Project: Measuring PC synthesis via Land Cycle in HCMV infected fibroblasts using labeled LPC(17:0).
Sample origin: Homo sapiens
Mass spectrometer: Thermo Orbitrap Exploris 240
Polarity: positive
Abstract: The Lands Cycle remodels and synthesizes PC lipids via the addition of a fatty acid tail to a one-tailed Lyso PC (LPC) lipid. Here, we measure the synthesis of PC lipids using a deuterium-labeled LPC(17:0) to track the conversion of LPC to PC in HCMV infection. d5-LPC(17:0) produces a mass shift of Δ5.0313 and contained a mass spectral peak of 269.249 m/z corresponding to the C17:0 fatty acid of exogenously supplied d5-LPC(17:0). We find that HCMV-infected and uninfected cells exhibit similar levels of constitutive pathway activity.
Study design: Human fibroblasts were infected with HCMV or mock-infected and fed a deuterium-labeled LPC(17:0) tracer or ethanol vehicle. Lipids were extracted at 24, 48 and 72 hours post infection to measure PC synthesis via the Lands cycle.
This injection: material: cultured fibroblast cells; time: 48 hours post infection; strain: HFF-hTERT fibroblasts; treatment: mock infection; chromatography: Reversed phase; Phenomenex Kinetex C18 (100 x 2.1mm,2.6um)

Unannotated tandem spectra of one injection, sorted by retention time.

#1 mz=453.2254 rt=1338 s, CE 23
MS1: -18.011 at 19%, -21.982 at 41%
BIG PEAKS [over 20%]: 453.2241
MID-SIZE PEAKS [5 to 20%]: 78.0221 80.0480 81.1093 85.9547 241.7937

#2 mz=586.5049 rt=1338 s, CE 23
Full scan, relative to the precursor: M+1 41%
BIG PEAKS [over 20%]: 226.9039 296.8620 397.3309 405.9342 484.3851 493.2419

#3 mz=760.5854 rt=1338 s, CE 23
BIG PEAKS [over 20%]: 184.0732 281.0519 299.0618 300.0620 301.0587 355.0698 357.0668 359.0289 361.0269 417.0348 429.0884 431.0857 504.1085 505.1062

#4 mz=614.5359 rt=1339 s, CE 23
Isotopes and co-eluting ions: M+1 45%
BIG PEAKS [over 20%]: 126.1118 152.8363 169.0256 202.0888 242.1745 263.0118 267.2571 322.0634 357.0662 358.0674 359.0659 387.8730 586.8815

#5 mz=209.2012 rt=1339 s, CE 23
BIG PEAKS [over 20%]: 135.0803 209.2010

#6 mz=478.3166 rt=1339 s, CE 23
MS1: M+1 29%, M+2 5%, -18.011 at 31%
BIG PEAKS [over 20%]: 89.1003 287.8164 296.2583 389.6576

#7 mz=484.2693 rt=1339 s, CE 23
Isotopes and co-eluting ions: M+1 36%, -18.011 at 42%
BIG PEAKS [over 20%]: 484.2753
MID-SIZE PEAKS [5 to 20%]: 69.0813 105.1300 204.1729 217.8751 266.8846

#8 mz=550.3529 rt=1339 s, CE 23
BIG PEAKS [over 20%]: 68.9436 69.0323 70.9035 165.8121 166.8094 181.8318

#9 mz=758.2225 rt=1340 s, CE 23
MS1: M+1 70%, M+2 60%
BIG PEAKS [over 20%]: 239.0943 281.0512 299.0618 355.0703 359.0286 415.0368 429.0881 503.1072
MID-SIZE PEAKS [5 to 20%]: 149.0452 167.0558 184.0737 221.0848 225.0431 758.2242

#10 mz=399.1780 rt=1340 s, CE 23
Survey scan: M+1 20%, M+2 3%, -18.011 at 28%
BIG PEAKS [over 20%]: 399.1776
SMALL PEAKS [up to 5%]: 134.1173 177.8045 181.9982 187.0584 199.8892 222.8547 224.2692 256.8647 293.9753 342.8258

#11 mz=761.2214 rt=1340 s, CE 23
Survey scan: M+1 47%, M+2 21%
BIG PEAKS [over 20%]: 184.0733 299.0623 506.1078
MID-SIZE PEAKS [5 to 20%]: 281.0508 300.0631 355.0694 356.0728 361.0258 416.0382 417.0339 430.0910 431.0871 432.0845 505.1079

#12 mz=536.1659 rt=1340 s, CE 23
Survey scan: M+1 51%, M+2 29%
BIG PEAKS [over 20%]: 167.0552 281.0508 299.0621 359.0299 415.0364 503.1050
MID-SIZE PEAKS [5 to 20%]: 60.9358 292.1320

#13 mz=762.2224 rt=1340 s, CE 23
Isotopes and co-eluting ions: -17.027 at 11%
BIG PEAKS [over 20%]: 184.0733
MID-SIZE PEAKS [5 to 20%]: 154.0176 162.8568 185.0770 296.1724 299.0613 300.0627 301.0591 431.0854 434.2518 507.1082 577.5201 659.3707

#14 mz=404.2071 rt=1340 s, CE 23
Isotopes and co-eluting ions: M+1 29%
BIG PEAKS [over 20%]: 60.8570 67.4217 68.7998 72.5804 79.7576 86.0262 93.6027 111.7985 115.6007 125.0654 183.9503

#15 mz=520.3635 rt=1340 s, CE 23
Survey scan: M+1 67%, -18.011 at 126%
BIG PEAKS [over 20%]: 60.8976 81.0639 93.9049 98.0194 300.0645 353.6561

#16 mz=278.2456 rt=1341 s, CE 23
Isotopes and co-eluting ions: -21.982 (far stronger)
BIG PEAKS [over 20%]: 163.8575 233.8432 246.7563 256.0414 278.2457

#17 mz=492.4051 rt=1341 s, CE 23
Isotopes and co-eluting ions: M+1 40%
BIG PEAKS [over 20%]: 110.0187 136.9418 259.2766 330.3825

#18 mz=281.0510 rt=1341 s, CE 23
BIG PEAKS [over 20%]: 83.8791 94.1017 130.9499 281.0509

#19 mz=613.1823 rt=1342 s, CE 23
BIG PEAKS [over 20%]: 73.9722 114.9017 116.8412 241.8163 337.6791 356.0699 357.0694 358.0674 613.1790

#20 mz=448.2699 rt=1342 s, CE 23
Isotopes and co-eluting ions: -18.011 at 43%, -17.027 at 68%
BIG PEAKS [over 20%]: 61.9745 66.0897 102.0403 285.9730 304.0819 432.0183

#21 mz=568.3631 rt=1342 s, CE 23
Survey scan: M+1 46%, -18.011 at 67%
BIG PEAKS [over 20%]: 61.9162 61.9935 79.8929 86.9755 132.1478 149.8306 158.1024 158.9504 242.0724 263.0207 364.9843 429.4130

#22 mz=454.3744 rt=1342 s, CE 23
BIG PEAKS [over 20%]: 81.0579 303.9515 322.3586 443.4844

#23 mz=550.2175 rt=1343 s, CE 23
BIG PEAKS [over 20%]: 88.6757 91.9902 103.7029 103.7641 114.6302 117.5710 169.5798 199.7160 401.6089

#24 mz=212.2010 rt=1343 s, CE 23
BIG PEAKS [over 20%]: 212.2007
MID-SIZE PEAKS [5 to 20%]: 80.8871 84.1007 100.9146 130.8357 132.1675 187.0200

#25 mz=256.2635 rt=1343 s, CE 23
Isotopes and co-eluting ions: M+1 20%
BIG PEAKS [over 20%]: 256.2634
SMALL PEAKS [up to 5%]: 256.0453 256.1847

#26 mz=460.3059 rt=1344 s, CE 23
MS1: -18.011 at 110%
BIG PEAKS [over 20%]: 77.0086 200.7867 220.2616 228.9405 363.0778

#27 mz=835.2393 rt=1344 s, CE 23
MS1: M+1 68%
BIG PEAKS [over 20%]: 103.8747 103.8903 335.8606 355.0695 356.0713 357.0687 514.9373 575.9853 747.4933 748.4960

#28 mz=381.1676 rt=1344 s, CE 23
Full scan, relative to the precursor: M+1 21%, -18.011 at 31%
BIG PEAKS [over 20%]: 381.1671
SMALL PEAKS [up to 5%]: 66.1749 71.4478 75.3260 90.3011 92.3397 102.7985 103.9083 114.1772 117.3078 163.4763 218.5790 260.5443 269.9233

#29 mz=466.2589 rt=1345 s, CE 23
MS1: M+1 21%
BIG PEAKS [over 20%]: 62.8928 74.0945 131.0103 151.9914 157.0982 247.8376

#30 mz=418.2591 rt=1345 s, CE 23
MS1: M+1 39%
BIG PEAKS [over 20%]: 88.9857 93.0254 148.9613 283.8362 311.1346 336.2363 367.3324

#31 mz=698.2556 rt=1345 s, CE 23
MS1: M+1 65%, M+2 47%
BIG PEAKS [over 20%]: 107.0885 139.1550 221.0844 237.2190 239.0943 249.7240 295.1039 299.0618 348.7014 369.1212 602.6924 643.9719

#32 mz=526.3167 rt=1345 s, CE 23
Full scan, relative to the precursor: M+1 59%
BIG PEAKS [over 20%]: 57.8606 60.8334 64.2975 68.1463 89.3543 154.7141 201.4555 242.9042

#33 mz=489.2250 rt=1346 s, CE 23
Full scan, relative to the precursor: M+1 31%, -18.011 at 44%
BIG PEAKS [over 20%]: 489.2251
MID-SIZE PEAKS [5 to 20%]: 418.9941
SMALL PEAKS [up to 5%]: 79.9101 88.9743 258.0849

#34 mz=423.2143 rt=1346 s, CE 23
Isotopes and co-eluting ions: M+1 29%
BIG PEAKS [over 20%]: 423.2137
SMALL PEAKS [up to 5%]: 104.1180 107.8746 133.0965 133.1084 161.9864 170.0928 382.8443

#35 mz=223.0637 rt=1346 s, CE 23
BIG PEAKS [over 20%]: 223.0633
MID-SIZE PEAKS [5 to 20%]: 51.7707 51.8809 58.7999 71.5967 89.8197 94.6810 110.4336 141.5357 184.6275 189.6251

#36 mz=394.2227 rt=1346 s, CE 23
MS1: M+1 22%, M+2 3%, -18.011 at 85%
BIG PEAKS [over 20%]: 65.0685 131.9724 292.9342

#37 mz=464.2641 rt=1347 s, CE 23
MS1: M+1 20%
BIG PEAKS [over 20%]: 90.9878 104.0922 109.0538 165.1290 225.2837 231.9949 347.4102

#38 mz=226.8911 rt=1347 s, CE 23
BIG PEAKS [over 20%]: 90.9765 131.0969 152.0858 226.8908

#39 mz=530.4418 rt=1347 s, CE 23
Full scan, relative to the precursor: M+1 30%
BIG PEAKS [over 20%]: 66.9196 262.1520 311.8349 320.7274 349.0582 369.3738

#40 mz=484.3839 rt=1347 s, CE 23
BIG PEAKS [over 20%]: 76.1002 91.1260 112.8969 141.9532 251.9734 469.8212

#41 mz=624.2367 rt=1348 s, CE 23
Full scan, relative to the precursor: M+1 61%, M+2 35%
BIG PEAKS [over 20%]: 224.2703 374.6930 384.7777 476.0612 551.3626

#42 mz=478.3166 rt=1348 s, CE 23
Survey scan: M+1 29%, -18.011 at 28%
BIG PEAKS [over 20%]: 102.9139 161.0244 182.1735 228.2818

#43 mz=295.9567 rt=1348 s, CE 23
BIG PEAKS [over 20%]: 71.3755 74.6749 99.0980 112.4486 115.3535 127.8106 131.2166 131.2897 137.1942 182.0029 241.0422 258.6671

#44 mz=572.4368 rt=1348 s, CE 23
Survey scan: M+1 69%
BIG PEAKS [over 20%]: 89.0004 252.8374 253.7330 290.3177 295.2297 500.7469 546.3322

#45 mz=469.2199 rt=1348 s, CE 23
BIG PEAKS [over 20%]: 469.2200
MID-SIZE PEAKS [5 to 20%]: 113.0042 432.9573

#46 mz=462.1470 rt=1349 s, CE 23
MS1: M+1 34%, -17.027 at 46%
BIG PEAKS [over 20%]: 115.8683 153.8414 251.7166 346.1862 393.4070

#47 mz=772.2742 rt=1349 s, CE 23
BIG PEAKS [over 20%]: 96.9606 130.9549 162.0909 183.1696 184.0734 184.1445 237.2104 239.0945 411.3248 612.6459

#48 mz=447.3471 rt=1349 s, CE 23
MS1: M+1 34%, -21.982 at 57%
BIG PEAKS [over 20%]: 55.9995 88.0710 107.8567 115.9490 429.1454

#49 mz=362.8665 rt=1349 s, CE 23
BIG PEAKS [over 20%]: 142.1065 233.0542 294.8786 357.2974

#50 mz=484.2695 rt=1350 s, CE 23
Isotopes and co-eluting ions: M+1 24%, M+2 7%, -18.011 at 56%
BIG PEAKS [over 20%]: 62.8889 145.1528 287.1951 337.2362 484.2743

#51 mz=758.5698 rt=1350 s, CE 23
BIG PEAKS [over 20%]: 184.0733 281.0508 299.0616 355.0699 359.0282 415.0366 429.0883 503.1076
MID-SIZE PEAKS [5 to 20%]: 221.0846 239.0947 300.0620 341.0179 430.0884 504.1100

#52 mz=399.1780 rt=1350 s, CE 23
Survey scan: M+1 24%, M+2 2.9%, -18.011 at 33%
BIG PEAKS [over 20%]: 399.1779
SMALL PEAKS [up to 5%]: 53.6396 64.5669 109.2702 129.2336 164.4395 214.1489

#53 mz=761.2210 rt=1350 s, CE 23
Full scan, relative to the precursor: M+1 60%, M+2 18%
BIG PEAKS [over 20%]: 184.0733
MID-SIZE PEAKS [5 to 20%]: 299.0622 300.0630 301.0597
SMALL PEAKS [up to 5%]: 88.9782 355.0701 356.0699 359.0289 361.0277 430.0904 431.0883 432.0904 505.1041 506.1027

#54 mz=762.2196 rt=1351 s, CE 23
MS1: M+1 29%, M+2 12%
BIG PEAKS [over 20%]: 184.0732
MID-SIZE PEAKS [5 to 20%]: 120.1514 185.0769 299.0631 361.3846 416.0389 417.0323 488.1642 577.5223

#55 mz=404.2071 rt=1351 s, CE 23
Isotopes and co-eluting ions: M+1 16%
BIG PEAKS [over 20%]: 69.3692 77.6018 98.7028 101.3573 118.7994 122.4632 125.1151 130.7720 164.0777 166.5839 221.0050 386.6454

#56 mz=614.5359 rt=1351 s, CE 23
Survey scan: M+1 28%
BIG PEAKS [over 20%]: 65.0280 88.9785 270.0367 357.0692 358.0695

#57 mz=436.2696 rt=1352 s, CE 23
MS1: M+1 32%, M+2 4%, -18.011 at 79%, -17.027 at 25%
BIG PEAKS [over 20%]: 90.9066 203.0697 266.9941 296.9328 350.7785 369.2201

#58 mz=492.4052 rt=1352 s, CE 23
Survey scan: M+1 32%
BIG PEAKS [over 20%]: 116.0198 164.9205 242.9883 425.8427

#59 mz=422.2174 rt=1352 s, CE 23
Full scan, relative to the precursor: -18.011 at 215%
BIG PEAKS [over 20%]: 96.1174 265.8011 279.0453 355.2652

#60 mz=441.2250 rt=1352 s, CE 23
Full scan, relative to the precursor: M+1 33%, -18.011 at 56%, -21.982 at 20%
BIG PEAKS [over 20%]: 441.2245
SMALL PEAKS [up to 5%]: 55.9392 91.9908 134.9060 140.0621 164.9201 350.7074

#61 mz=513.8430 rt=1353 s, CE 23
BIG PEAKS [over 20%]: 117.9422 133.1152 150.1133 234.0321 310.1065 344.0648 379.2976 470.3776

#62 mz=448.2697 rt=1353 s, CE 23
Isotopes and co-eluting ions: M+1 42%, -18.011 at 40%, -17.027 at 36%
BIG PEAKS [over 20%]: 83.9215 114.1374 173.0937 198.9934 299.3741 379.2369

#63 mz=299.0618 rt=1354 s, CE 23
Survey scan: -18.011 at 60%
BIG PEAKS [over 20%]: 225.1273 299.0617

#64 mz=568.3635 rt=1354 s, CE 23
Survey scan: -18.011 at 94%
BIG PEAKS [over 20%]: 121.9625 129.8833 305.0194 374.9469 424.4568 566.4886

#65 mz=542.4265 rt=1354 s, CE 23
BIG PEAKS [over 20%]: 146.9381 339.9748 358.8830 496.6894

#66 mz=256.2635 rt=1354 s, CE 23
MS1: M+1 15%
BIG PEAKS [over 20%]: 256.2635
SMALL PEAKS [up to 5%]: 88.0759

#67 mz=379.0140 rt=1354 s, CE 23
BIG PEAKS [over 20%]: 63.0617 137.0291 138.0165 159.0907 177.2086 204.1305 240.8190 247.2487

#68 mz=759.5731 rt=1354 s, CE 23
BIG PEAKS [over 20%]: 184.0731 281.0506 299.0616 300.0618 355.0704 356.0704 359.0288 360.0289 415.0352 416.0354 429.0893 430.0888 503.1066 504.1089

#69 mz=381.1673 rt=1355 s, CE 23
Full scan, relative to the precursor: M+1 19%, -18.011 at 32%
BIG PEAKS [over 20%]: 381.1673
SMALL PEAKS [up to 5%]: 78.9039 86.1184 98.9306 164.9203 239.2016 363.8788

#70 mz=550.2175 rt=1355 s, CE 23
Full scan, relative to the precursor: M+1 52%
BIG PEAKS [over 20%]: 62.9642 78.8787 93.1040 107.8615 128.0477 165.8743 201.0718 263.9486 311.0919

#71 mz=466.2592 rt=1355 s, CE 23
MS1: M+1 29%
BIG PEAKS [over 20%]: 105.9819 145.9899 175.8739 184.0590 195.0450 201.9240 208.8745 345.2930 365.7649

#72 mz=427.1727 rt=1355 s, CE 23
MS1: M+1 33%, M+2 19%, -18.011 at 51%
BIG PEAKS [over 20%]: 427.1727
MID-SIZE PEAKS [5 to 20%]: 63.8872 191.8614 208.1713 221.9550 284.8952 306.8539

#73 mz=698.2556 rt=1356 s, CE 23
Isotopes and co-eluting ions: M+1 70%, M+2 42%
BIG PEAKS [over 20%]: 155.9183 188.9353 195.8354 225.0421 239.0950 295.1030 369.1217

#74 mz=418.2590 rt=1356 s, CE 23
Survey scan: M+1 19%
BIG PEAKS [over 20%]: 50.3294 59.8813 64.9538 85.7209 94.7194 102.7237 123.4743 142.9625 149.1994 163.7472 182.8221 214.4237 237.6792 373.5199

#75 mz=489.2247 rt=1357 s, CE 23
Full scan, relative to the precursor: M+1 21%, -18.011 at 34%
BIG PEAKS [over 20%]: 489.2252
MID-SIZE PEAKS [5 to 20%]: 66.9214
SMALL PEAKS [up to 5%]: 91.1057 357.1827

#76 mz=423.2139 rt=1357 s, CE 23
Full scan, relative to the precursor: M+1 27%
BIG PEAKS [over 20%]: 363.7889 423.2135
MID-SIZE PEAKS [5 to 20%]: 120.9552 128.0675 195.2285 381.8000

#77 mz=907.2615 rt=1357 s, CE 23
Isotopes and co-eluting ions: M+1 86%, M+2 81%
BIG PEAKS [over 20%]: 107.9670 175.1546 355.0702 356.0699 429.0931 430.0905 551.1447

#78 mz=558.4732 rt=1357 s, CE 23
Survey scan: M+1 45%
BIG PEAKS [over 20%]: 112.9778 164.9209 241.9461 414.9987 437.3706 445.3361

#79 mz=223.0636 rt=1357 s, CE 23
BIG PEAKS [over 20%]: 223.0635
MID-SIZE PEAKS [5 to 20%]: 53.0666 74.8747 90.9219 207.0327

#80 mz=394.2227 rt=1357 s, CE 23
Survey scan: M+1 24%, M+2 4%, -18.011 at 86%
BIG PEAKS [over 20%]: 52.9702 123.8854 164.9213 209.1170 305.8682 353.8347

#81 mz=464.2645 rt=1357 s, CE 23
BIG PEAKS [over 20%]: 51.2104 73.0276 75.5386 84.7134 97.1095 104.6452 126.1863 168.2439 187.6393 220.6973 280.0636

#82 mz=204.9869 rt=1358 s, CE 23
BIG PEAKS [over 20%]: 202.0656 204.9869
MID-SIZE PEAKS [5 to 20%]: 94.9007

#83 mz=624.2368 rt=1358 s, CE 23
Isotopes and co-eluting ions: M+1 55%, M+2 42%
BIG PEAKS [over 20%]: 99.0209 144.0585 221.0833 299.0609 369.1220 513.0686

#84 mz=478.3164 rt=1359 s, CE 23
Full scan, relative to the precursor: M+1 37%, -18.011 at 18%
BIG PEAKS [over 20%]: 66.0903 74.0774 79.8862 165.0393

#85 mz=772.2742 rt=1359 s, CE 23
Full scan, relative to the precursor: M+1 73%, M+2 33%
BIG PEAKS [over 20%]: 90.9898 181.0540 184.0739 221.0847 223.0712 295.1050 300.8604 402.7263 692.6448 702.5034

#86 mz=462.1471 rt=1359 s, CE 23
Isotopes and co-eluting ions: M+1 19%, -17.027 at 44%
BIG PEAKS [over 20%]: 66.9002 203.0854 452.0696
MID-SIZE PEAKS [5 to 20%]: 75.0287 337.9021 370.8728

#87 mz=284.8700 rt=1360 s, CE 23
BIG PEAKS [over 20%]: 113.9756 164.9205 207.8006

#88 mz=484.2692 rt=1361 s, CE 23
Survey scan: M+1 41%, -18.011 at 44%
BIG PEAKS [over 20%]: 54.0324 98.1298 145.1036 156.8941 158.8750 484.2758

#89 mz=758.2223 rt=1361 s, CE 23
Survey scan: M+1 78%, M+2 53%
BIG PEAKS [over 20%]: 184.0734 239.0954 281.0512 299.0618 355.0703 359.0287 415.0363 429.0892 503.1072
MID-SIZE PEAKS [5 to 20%]: 149.0452 167.0559 221.0844 225.0436 341.0188

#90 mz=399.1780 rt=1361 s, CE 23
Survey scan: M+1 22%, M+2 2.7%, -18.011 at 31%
BIG PEAKS [over 20%]: 399.1777
SMALL PEAKS [up to 5%]: 60.8964 77.8812 141.9257 185.9467 224.2149 264.2681 335.2676

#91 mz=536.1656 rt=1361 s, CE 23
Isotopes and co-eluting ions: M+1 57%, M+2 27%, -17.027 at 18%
BIG PEAKS [over 20%]: 60.0651 259.8465 281.0511 297.0851 299.0618 339.1457 415.0372 503.1075
